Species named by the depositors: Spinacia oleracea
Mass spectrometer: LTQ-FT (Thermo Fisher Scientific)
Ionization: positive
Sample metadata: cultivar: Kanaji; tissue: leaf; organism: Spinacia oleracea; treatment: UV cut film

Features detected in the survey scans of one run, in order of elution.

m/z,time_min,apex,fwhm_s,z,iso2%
1167.543,23.30,1.1e4,9,1,-
368.530,23.30,1.1e4,24,-,-
249.206,23.30,7.8e3,27,-,-
345.498,23.30,6.9e3,26,-,-
769.402,23.34,2.0e4,9,-,-
1166.562,23.34,2.0e4,9,-,-
484.186,23.34,1.9e4,10,-,-
1043.493,23.34,1.7e4,9,2,-
394.863,23.34,1.0e4,22,-,-
1075.433,23.34,9.7e3,10,-,-
266.233,23.34,8.2e3,24,-,-
460.665,23.41,8.8e3,40,-,-
622.214,23.41,8.6e3,14,-,-
780.293,23.41,7.1e3,8,-,-
611.234,23.41,6.8e3,11,-,-
614.189,23.44,9.7e3,10,-,-
394.855,23.44,9.4e3,26,-,-
460.645,23.44,7.0e3,18,-,-
382.030,23.44,6.8e3,70,-,-
350.117,23.47,2.0e4,28,-,-
927.352,23.47,1.2e4,8,1,-
469.354,23.47,1.2e4,44,-,-
309.998,23.47,1.1e4,26,-,-
612.210,23.47,8.1e3,59,-,-
1139.656,23.54,1.1e4,13,-,-
1177.494,23.57,2.2e4,8,1,-
785.381,23.57,9.8e3,12,-,-
856.858,23.57,9.1e3,8,-,-
623.199,23.57,8.1e3,8,-,-
425.256,23.57,7.6e3,12,-,-
857.109,23.57,7.0e3,8,-,-
825.392,23.57,6.7e3,25,-,-
1136.553,23.63,1.7e4,8,-,-
787.398,23.63,1.1e4,11,-,-
691.032,23.63,1.1e4,13,-,-
614.254,23.63,9.6e3,13,-,-
789.751,23.63,7.2e3,11,-,-
269.139,23.66,2.5e4,11,1,-
695.294,23.66,2.3e4,11,1,-
1053.349,23.66,1.9e4,8,-,-
1039.469,23.66,1.2e4,8,1,-
1026.012,23.66,1.1e4,9,-,-
309.998,23.66,1.1e4,23,-,-
690.980,23.66,1.1e4,27,-,-
251.128,23.66,9.7e3,7,-,-
394.857,23.70,1.2e4,21,-,-
381.036,23.70,1.0e4,179,-,-
789.782,23.70,9.0e3,9,-,-
633.241,23.70,8.3e3,9,-,-
368.537,23.70,7.9e3,43,-,-
236.184,23.72,2.1e4,15,-,-
691.014,23.72,2.0e4,11,-,-
614.236,23.72,2.0e4,11,-,-
552.813,23.72,1.8e4,17,-,-
789.728,23.72,1.5e4,11,-,-
933.456,23.72,1.4e4,9,1,-
502.559,23.72,1.4e4,15,-,-
460.680,23.72,1.3e4,15,-,-
818.916,23.72,7.8e3,13,-,-
955.464,23.72,6.6e3,7,2,-
394.871,23.75,1.5e4,15,-,-
665.391,23.75,1.4e4,9,-,-
929.477,23.75,1.3e4,7,-,-
425.243,23.75,1.3e4,23,-,-
1381.985,23.75,1.2e4,38,-,-
308.001,23.75,1.2e4,10,-,-
455.192,23.75,1.1e4,7,-,-
368.546,23.75,1.0e4,15,-,-
899.375,23.75,1.0e4,7,-,-
308.124,23.75,1.0e4,7,-,-
959.487,23.75,9.5e3,7,-,-
345.511,23.75,7.3e3,31,-,-
1268.595,23.79,1.9e4,10,1,-
693.278,23.79,1.4e4,10,1,-
425.234,23.79,1.1e4,34,-,-
519.333,23.82,2.5e4,10,1,-
987.482,23.82,2.2e4,8,1,-
691.002,23.82,1.9e4,12,-,-
614.226,23.82,1.9e4,23,-,-
552.804,23.82,1.6e4,10,-,-
1177.495,23.82,1.5e4,10,1,-
677.355,23.82,1.4e4,10,1,-
789.717,23.82,1.4e4,44,-,-
394.866,23.82,1.4e4,29,-,-
425.239,23.82,1.2e4,29,-,-
460.673,23.82,1.2e4,23,-,-
921.327,23.82,1.1e4,25,-,-
368.542,23.82,8.9e3,23,-,-
1136.553,23.85,1.8e4,8,-,-
394.861,23.85,1.1e4,15,-,-
502.545,23.85,1.1e4,21,-,-
460.669,23.85,1.0e4,23,-,-
1137.532,23.85,1.0e4,10,-,-
368.537,23.85,6.7e3,15,-,-
553.250,23.88,1.1e4,10,-,-
839.336,23.92,1.6e4,10,-,-
552.791,23.92,1.3e4,23,-,-
625.277,23.92,7.7e3,38,-,-
425.229,23.92,7.7e3,12,-,-
460.663,23.92,7.3e3,12,-,-
812.419,23.95,1.2e4,23,-,-
739.392,23.98,2.0e4,8,-,-
721.381,23.98,1.5e4,8,-,-
837.393,23.98,1.2e4,8,1,-
350.117,24.01,2.2e4,40,-,-
695.294,24.04,2.1e4,12,-,-
622.214,24.04,1.5e4,10,1,-
552.826,24.04,1.2e4,15,-,-
502.572,24.04,9.3e3,17,-,-
460.689,24.04,8.5e3,17,-,-
663.268,24.08,8.9e3,10,-,-
626.246,24.08,7.3e3,12,-,-
236.184,24.11,2.1e4,25,-,-
691.048,24.11,8.9e3,10,-,-
394.888,24.11,7.7e3,13,-,-
375.156,24.14,1.5e4,8,-,-
551.353,24.14,1.2e4,35,-,-
266.233,24.14,7.8e3,13,-,-
691.011,24.17,1.9e4,19,-,-
614.233,24.17,1.9e4,17,-,-
469.354,24.17,1.1e4,11,1,-
509.093,24.21,1.8e4,8,-,-
394.874,24.21,8.7e3,23,-,-
1140.660,24.21,7.7e3,57,-,-
921.354,24.24,9.1e3,27,-,-
1105.615,24.24,7.5e3,8,-,-
691.038,24.27,1.5e4,21,-,-
614.257,24.27,1.3e4,15,-,-
789.755,24.27,1.2e4,23,-,-
552.832,24.27,1.2e4,16,-,-
425.261,24.27,9.2e3,10,-,-
610.213,24.27,8.6e3,52,-,-
460.696,24.27,8.1e3,27,-,-
1199.635,24.27,8.1e3,8,-,-
788.278,24.27,7.9e3,11,1,-
502.578,24.27,7.9e3,10,-,-
1199.761,24.33,9.0e3,18,-,-
987.444,24.33,7.6e3,12,-,-
366.176,24.37,1.2e4,8,-,-
921.336,24.37,9.5e3,14,-,-
825.392,24.37,9.1e3,18,-,-
677.136,24.40,1.3e4,16,-,-
1148.482,24.40,1.2e4,14,2,-
308.001,24.40,9.1e3,47,-,-
339.071,24.40,7.8e3,8,-,-
266.233,24.40,7.8e3,47,-,-
653.302,24.43,1.2e4,22,3,-
309.998,24.43,8.7e3,12,-,-
502.546,24.43,8.7e3,8,-,-
425.234,24.43,8.4e3,10,-,-
249.206,24.43,7.5e3,37,-,-
947.346,24.47,2.1e4,18,1,20
1032.229,24.50,1.6e4,12,-,-
688.181,24.50,1.1e4,16,1,-
485.109,24.50,7.3e3,10,-,-
1015.200,24.50,7.1e3,12,1,-
655.152,24.54,2.0e4,8,-,-
309.998,24.54,1.0e4,19,-,-
552.840,24.54,7.2e3,12,-,-
1323.589,24.57,1.8e4,14,1,31
691.031,24.57,1.3e4,14,-,-
614.257,24.57,1.2e4,18,-,-
789.751,24.57,9.2e3,14,-,-
517.192,24.57,7.2e3,14,-,-
847.231,24.61,2.4e4,8,-,-
541.282,24.64,1.4e4,25,-,-
552.804,24.64,1.2e4,8,-,-
460.676,24.64,9.1e3,39,-,-
597.240,24.70,2.0e4,8,-,-
1139.656,24.70,1.3e4,18,-,-
614.266,24.70,8.2e3,20,-,-
614.246,24.73,1.5e4,21,-,-
691.026,24.73,1.4e4,21,-,-
755.335,24.73,1.3e4,7,-,-
502.569,24.73,7.4e3,16,-,-
350.117,24.79,2.1e4,38,-,-
1123.682,24.79,2.1e4,61,-,-
614.216,24.79,1.3e4,9,-,-
552.791,24.79,1.1e4,13,-,-
469.354,24.79,9.6e3,17,-,-
574.280,24.79,9.1e3,7,-,-
394.855,24.79,8.8e3,5,-,-
425.230,24.79,7.4e3,10,-,-
455.353,24.82,2.3e4,7,1,-
781.439,24.82,2.0e4,7,-,-
1075.533,24.82,1.5e4,7,-,-
1092.562,24.82,1.3e4,7,-,-
625.277,24.82,9.5e3,159,-,-
378.030,24.85,6.8e3,10,-,-
552.822,24.88,1.6e4,14,-,-
431.192,24.88,1.4e4,7,-,-
269.139,24.88,7.1e3,7,-,-
691.017,24.91,2.5e4,13,-,-
614.239,24.91,2.5e4,13,-,-
552.816,24.91,2.2e4,8,-,-
394.870,24.91,1.9e4,12,-,-
789.731,24.91,1.9e4,21,-,-
1071.466,24.91,1.8e4,10,2,-
502.563,24.91,1.6e4,10,-,-
1105.604,24.91,1.5e4,10,-,-
